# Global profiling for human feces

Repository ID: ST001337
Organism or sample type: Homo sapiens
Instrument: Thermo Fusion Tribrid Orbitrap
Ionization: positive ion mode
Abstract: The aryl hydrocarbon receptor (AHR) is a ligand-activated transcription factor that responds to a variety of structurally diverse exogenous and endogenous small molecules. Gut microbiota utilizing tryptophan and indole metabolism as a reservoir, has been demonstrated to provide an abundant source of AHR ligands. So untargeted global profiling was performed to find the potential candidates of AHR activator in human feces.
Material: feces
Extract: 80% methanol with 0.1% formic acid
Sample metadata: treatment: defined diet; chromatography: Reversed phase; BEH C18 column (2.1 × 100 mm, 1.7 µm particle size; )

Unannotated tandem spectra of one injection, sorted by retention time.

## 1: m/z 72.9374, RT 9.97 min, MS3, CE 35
m/z 72.937 [1.000] 55.935 [0.315]

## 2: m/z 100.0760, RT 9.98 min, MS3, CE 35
m/z 100.076 [1.000] 56.050 [0.350] 85.711 [0.129] 78.385 [0.117] 65.718 [0.109]

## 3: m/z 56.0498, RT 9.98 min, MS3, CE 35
m/z 56.050 [1.000] 55.669 [0.584]

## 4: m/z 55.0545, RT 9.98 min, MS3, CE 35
m/z 51.442 [1.000] 51.687 [0.918] 50.807 [0.884]

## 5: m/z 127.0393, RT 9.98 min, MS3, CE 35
m/z 127.039 [1.000] 109.028 [0.128] 53.039 [0.083] 64.772 [0.077] 62.559 [0.077] 76.884 [0.076]

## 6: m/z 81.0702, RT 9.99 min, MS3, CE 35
m/z 79.054 [1.000] 53.039 [0.948] 81.070 [0.935] 56.506 [0.824] 60.360 [0.787]

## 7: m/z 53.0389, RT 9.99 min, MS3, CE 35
m/z 51.023 [1.000] 51.232 [0.830]

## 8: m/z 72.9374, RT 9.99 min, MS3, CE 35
m/z 72.938 [1.000] 61.389 [0.487] 51.323 [0.483]

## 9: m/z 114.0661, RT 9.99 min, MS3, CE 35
m/z 83.990 [1.000] 112.493 [0.985] 56.398 [0.979] 94.016 [0.970] 89.594 [0.951] 82.633 [0.950] 63.878 [0.910] 50.597 [0.902] 73.700 [0.863] 71.379 [0.858] 64.183 [0.843] 76.041 [0.843] 104.557 [0.837] 71.389 [0.805] 79.483 [0.792] 95.798 [0.792] 71.308 [0.765] 51.419 [0.754]

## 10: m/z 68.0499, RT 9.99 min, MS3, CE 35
m/z 58.295 [1.000] 58.797 [0.941] 57.667 [0.918] 51.161 [0.881] 53.287 [0.795]

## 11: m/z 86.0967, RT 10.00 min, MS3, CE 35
m/z 66.197 [1.000] 55.362 [0.961] 57.824 [0.930] 56.943 [0.914] 55.463 [0.887] 80.740 [0.874] 68.385 [0.870] 57.925 [0.869] 51.137 [0.850] 66.282 [0.844] 57.622 [0.838] 50.477 [0.826] 60.927 [0.823] 54.374 [0.803] 57.520 [0.786] 65.419 [0.777] 75.442 [0.769] 56.028 [0.761]

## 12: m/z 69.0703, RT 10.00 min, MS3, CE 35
m/z 51.506 [1.000] 56.632 [0.979] 59.410 [0.918] 56.150 [0.826] 54.820 [0.790] 55.365 [0.763] 54.428 [0.758] 53.115 [0.718] 60.539 [0.712]

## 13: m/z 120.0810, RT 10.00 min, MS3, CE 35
m/z 120.081 [1.000] 77.039 [0.770] 73.283 [0.615] 69.333 [0.537]

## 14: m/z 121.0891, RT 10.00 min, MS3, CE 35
m/z 66.230 [1.000] 61.667 [0.874]

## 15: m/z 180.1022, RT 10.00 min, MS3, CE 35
m/z 178.270 [1.000] 148.172 [0.914] 115.665 [0.564]

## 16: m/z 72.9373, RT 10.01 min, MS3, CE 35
m/z 72.937 [1.000] 71.050 [0.987] 53.500 [0.977] 51.967 [0.908] 54.589 [0.850] 54.434 [0.849] 63.422 [0.823] 62.632 [0.800] 53.415 [0.799] 69.779 [0.798] 54.650 [0.786] 52.588 [0.778] 65.762 [0.776] 63.472 [0.769] 52.999 [0.764] 54.469 [0.735] 57.267 [0.675]

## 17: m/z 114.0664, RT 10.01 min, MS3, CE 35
m/z 60.222 [1.000] 70.824 [0.997] 70.445 [0.991] 91.668 [0.983] 70.087 [0.934] 56.344 [0.926] 63.496 [0.916] 86.558 [0.915] 89.604 [0.913] 85.654 [0.888] 89.640 [0.881] 58.805 [0.867] 68.341 [0.867] 84.500 [0.863] 90.547 [0.858] 56.383 [0.827] 87.847 [0.825] 98.061 [0.802]

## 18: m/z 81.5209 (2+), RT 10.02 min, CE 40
m/z 56.965 [1.000] 58.505 [0.481] 67.510 [0.243] 53.039 [0.147] 79.055 [0.110] 70.013 [0.057] 76.516 [0.039] 79.018 [0.033] 102.898 [0.030] 64.883 [0.026] 60.416 [0.024] 75.007 [0.022]

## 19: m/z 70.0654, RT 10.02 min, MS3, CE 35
m/z 70.065 [1.000] 59.687 [0.072] 55.768 [0.070] 54.126 [0.069] 61.063 [0.067] 56.881 [0.066] 57.001 [0.065] 62.187 [0.062] 53.879 [0.060] 56.328 [0.059] 52.672 [0.058] 65.246 [0.054] 53.185 [0.049]

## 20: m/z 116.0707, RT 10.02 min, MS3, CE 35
m/z 88.914 [1.000] 113.847 [0.959] 77.618 [0.931]

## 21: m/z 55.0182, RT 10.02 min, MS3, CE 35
m/z 51.674 [1.000] 51.872 [0.810] 51.622 [0.726]

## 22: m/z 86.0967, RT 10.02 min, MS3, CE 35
m/z 86.097 [1.000] 66.397 [0.255] 67.451 [0.217]

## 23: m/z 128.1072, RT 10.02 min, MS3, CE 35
m/z 53.547 [1.000] 58.844 [0.898] 72.145 [0.884]

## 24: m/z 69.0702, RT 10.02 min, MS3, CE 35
m/z 56.554 [1.000] 58.296 [0.974] 57.217 [0.970] 57.825 [0.913] 59.211 [0.911] 53.177 [0.862] 58.924 [0.850] 60.991 [0.849] 56.976 [0.811] 65.457 [0.796] 63.346 [0.787] 55.398 [0.759]

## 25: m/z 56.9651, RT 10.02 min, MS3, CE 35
m/z 56.965 [1.000] 54.065 [0.204] 52.846 [0.197]

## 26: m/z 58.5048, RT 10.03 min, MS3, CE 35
m/z 56.303 [1.000] 53.832 [0.819] 56.966 [0.808]

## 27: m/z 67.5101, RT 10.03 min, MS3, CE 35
m/z 59.540 [1.000] 55.773 [0.905] 62.408 [0.849] 55.308 [0.842] 54.028 [0.814] 62.527 [0.748] 58.363 [0.733] 57.550 [0.726] 64.043 [0.683] 62.520 [0.677]

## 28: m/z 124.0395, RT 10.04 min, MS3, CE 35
m/z 124.039 [1.000] 80.050 [0.470] 78.034 [0.296] 96.045 [0.137] 78.025 [0.057] 93.516 [0.055] 53.708 [0.050]

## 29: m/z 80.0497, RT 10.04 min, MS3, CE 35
m/z 80.050 [1.000] 53.039 [0.189] 74.571 [0.027]

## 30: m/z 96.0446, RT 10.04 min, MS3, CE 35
m/z 96.045 [1.000] 78.034 [0.143] 68.049 [0.113]

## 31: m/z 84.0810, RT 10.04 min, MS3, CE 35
m/z 61.026 [1.000] 82.244 [0.997] 79.096 [0.968] 80.657 [0.966] 60.632 [0.961] 73.314 [0.953] 53.166 [0.950] 78.098 [0.929] 56.787 [0.918] 68.905 [0.903] 58.753 [0.882] 67.077 [0.876] 64.534 [0.875] 74.180 [0.875] 61.308 [0.863] 68.586 [0.858] 56.158 [0.848] 50.123 [0.838]

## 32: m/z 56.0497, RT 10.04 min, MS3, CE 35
m/z 53.163 [1.000] 51.725 [0.998] 51.673 [0.966] 54.516 [0.928] 51.014 [0.828]

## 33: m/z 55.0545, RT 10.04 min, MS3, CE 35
m/z 50.118 [1.000] 52.992 [0.971]

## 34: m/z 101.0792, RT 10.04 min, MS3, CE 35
m/z 58.543 [1.000]

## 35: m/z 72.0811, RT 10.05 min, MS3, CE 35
m/z 72.081 [1.000] 57.058 [0.274] 55.055 [0.225] 70.065 [0.216] 56.050 [0.158] 67.779 [0.089]

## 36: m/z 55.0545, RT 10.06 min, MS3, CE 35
m/z 50.162 [1.000] 50.386 [0.979] 53.243 [0.949]

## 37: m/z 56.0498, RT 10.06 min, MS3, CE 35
m/z 56.050 [1.000] 53.260 [0.946]

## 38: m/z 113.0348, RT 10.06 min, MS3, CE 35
m/z 50.559 [1.000] 64.627 [0.938] 76.161 [0.924] 96.251 [0.859] 101.049 [0.816] 80.320 [0.805] 58.854 [0.802] 65.228 [0.799] 82.134 [0.782] 58.489 [0.780] 91.029 [0.765] 54.718 [0.754] 99.305 [0.754] 55.958 [0.746] 71.013 [0.710] 96.042 [0.709] 100.923 [0.695] 55.292 [0.678]

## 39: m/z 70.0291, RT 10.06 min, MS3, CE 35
m/z 60.002 [1.000] 61.851 [0.999] 58.912 [0.896] 50.532 [0.888] 64.379 [0.845] 52.300 [0.775] 59.188 [0.767] 53.442 [0.762] 58.376 [0.701]

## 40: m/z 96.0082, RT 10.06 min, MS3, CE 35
m/z 93.897 [1.000] 58.319 [0.981] 54.016 [0.930] 91.084 [0.904] 82.558 [0.886] 90.698 [0.877] 63.508 [0.865] 77.220 [0.861] 76.357 [0.845] 61.961 [0.841] 65.431 [0.833] 90.389 [0.832] 59.210 [0.831] 52.069 [0.810] 50.705 [0.805] 67.516 [0.784] 67.776 [0.779] 65.586 [0.767]

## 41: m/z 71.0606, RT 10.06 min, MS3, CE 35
m/z 71.061 [1.000] 55.029 [0.487] 56.037 [0.405]

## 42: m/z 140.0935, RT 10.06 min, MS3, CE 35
m/z 140.093 [1.000]

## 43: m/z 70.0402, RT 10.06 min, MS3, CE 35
m/z 52.835 [1.000] 61.668 [0.969] 53.419 [0.969] 57.795 [0.949] 64.207 [0.925] 59.002 [0.903] 55.310 [0.893] 57.395 [0.878] 62.274 [0.841] 51.652 [0.837] 58.030 [0.807] 53.493 [0.780]

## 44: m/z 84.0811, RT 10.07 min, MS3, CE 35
m/z 84.081 [1.000] 56.050 [0.440] 82.065 [0.060] 55.054 [0.049] 69.058 [0.034] 63.938 [0.028] 63.046 [0.025] 59.436 [0.024]

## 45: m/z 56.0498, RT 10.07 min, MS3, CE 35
m/z 51.306 [1.000] 52.130 [0.932] 51.928 [0.829] 53.458 [0.804] 51.733 [0.787]

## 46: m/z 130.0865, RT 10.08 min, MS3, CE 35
m/z 87.150 [1.000] 55.953 [0.839]

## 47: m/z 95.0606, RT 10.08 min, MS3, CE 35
m/z 95.061 [1.000] 54.034 [0.344] 68.050 [0.214] 65.466 [0.137]

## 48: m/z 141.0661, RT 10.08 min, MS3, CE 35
m/z 96.068 [1.000] 119.114 [0.716] 141.070 [0.712]

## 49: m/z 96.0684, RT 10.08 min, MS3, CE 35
m/z 68.050 [1.000] 81.045 [0.557]

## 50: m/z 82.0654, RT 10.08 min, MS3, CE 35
m/z 60.489 [1.000] 58.724 [0.920]

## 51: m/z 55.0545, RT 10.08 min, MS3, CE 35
m/z 52.782 [1.000] 52.698 [0.907]

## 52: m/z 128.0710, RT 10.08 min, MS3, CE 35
m/z 64.397 [1.000] 64.405 [0.956] 59.947 [0.931] 82.374 [0.892] 62.298 [0.890] 58.323 [0.852] 57.505 [0.839] 95.566 [0.833] 124.741 [0.821] 60.317 [0.814] 91.618 [0.804] 73.916 [0.803] 114.430 [0.760] 65.113 [0.748] 114.058 [0.747] 50.130 [0.736] 74.090 [0.728] 64.259 [0.728]

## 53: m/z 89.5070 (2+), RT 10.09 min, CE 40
m/z 72.937 [1.000] 113.964 [0.882] 72.081 [0.268] 87.004 [0.239] 55.935 [0.199] 77.999 [0.192] 178.275 [0.131] 85.079 [0.093] 99.948 [0.090] 53.738 [0.085] 82.988 [0.082] 129.840 [0.079] 80.820 [0.079] 62.812 [0.072]

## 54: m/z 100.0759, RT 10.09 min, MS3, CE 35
m/z 100.075 [1.000] 56.050 [0.513] 87.168 [0.163]

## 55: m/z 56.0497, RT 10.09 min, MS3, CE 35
m/z 56.050 [1.000] 50.681 [0.567]

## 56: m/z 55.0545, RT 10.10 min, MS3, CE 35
m/z 51.810 [1.000] 52.890 [0.968] 51.768 [0.902] 51.448 [0.790]

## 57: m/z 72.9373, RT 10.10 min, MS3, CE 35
m/z 72.937 [1.000] 56.883 [0.470] 58.997 [0.458] 54.768 [0.429] 57.982 [0.429] 59.554 [0.409] 61.943 [0.400] 67.005 [0.397] 53.206 [0.391] 57.726 [0.383] 66.988 [0.383] 66.574 [0.380] 59.768 [0.380] 52.140 [0.380] 64.667 [0.374] 53.571 [0.365] 51.798 [0.359] 59.124 [0.352]

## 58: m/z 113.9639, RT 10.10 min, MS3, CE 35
m/z 72.938 [1.000] 62.164 [0.387]

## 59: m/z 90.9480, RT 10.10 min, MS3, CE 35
m/z 72.937 [1.000] 78.603 [0.761]

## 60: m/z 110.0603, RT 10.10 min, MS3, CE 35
m/z 110.060 [1.000] 84.051 [0.330]

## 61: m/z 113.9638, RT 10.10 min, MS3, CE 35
m/z 72.937 [1.000] 92.916 [0.161]

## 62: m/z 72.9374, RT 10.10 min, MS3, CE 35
m/z 72.938 [1.000] 66.544 [0.352] 60.794 [0.336] 55.935 [0.325] 61.484 [0.288]

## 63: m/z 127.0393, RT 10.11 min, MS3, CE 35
m/z 127.039 [1.000] 109.028 [0.132] 53.039 [0.132] 52.919 [0.065]

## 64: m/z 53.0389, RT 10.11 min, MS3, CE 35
m/z 51.023 [1.000]

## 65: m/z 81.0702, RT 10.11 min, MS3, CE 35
m/z 79.055 [1.000] 53.039 [0.934] 81.071 [0.795] 50.648 [0.717] 52.961 [0.708]

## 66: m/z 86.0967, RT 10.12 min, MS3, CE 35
m/z 51.841 [1.000]

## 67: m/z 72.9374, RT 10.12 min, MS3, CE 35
m/z 72.937 [1.000] 56.508 [0.662] 66.088 [0.581] 70.922 [0.565] 53.028 [0.543] 68.620 [0.512] 58.210 [0.511] 51.904 [0.506] 67.547 [0.504] 50.259 [0.500] 52.891 [0.489] 50.272 [0.486] 57.308 [0.475]

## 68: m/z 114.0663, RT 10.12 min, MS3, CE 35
m/z 57.270 [1.000] 85.461 [0.943] 75.332 [0.899] 67.704 [0.799]

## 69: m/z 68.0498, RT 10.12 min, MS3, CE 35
m/z 52.837 [1.000] 62.450 [0.946]

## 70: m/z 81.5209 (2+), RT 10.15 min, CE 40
m/z 56.965 [1.000] 58.505 [0.407] 67.510 [0.213] 79.055 [0.112] 53.039 [0.098] 70.013 [0.046] 136.233 [0.026]

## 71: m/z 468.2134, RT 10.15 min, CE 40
m/z 227.118 [1.000] 212.094 [0.716] 213.101 [0.672] 138.055 [0.585] 197.108 [0.530] 202.078 [0.504] 136.076 [0.493] 78.062 [0.443] 94.066 [0.438] 268.885 [0.436]

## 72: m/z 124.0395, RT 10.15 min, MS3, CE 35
m/z 124.039 [1.000] 80.050 [0.522] 78.034 [0.295] 96.045 [0.113] 66.205 [0.069] 80.134 [0.064] 75.161 [0.063] 93.581 [0.057]

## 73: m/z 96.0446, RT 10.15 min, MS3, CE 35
m/z 96.045 [1.000] 78.034 [0.245] 68.050 [0.093]

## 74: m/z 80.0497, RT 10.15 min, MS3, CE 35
m/z 80.050 [1.000] 53.039 [0.170] 54.065 [0.029] 64.119 [0.029]
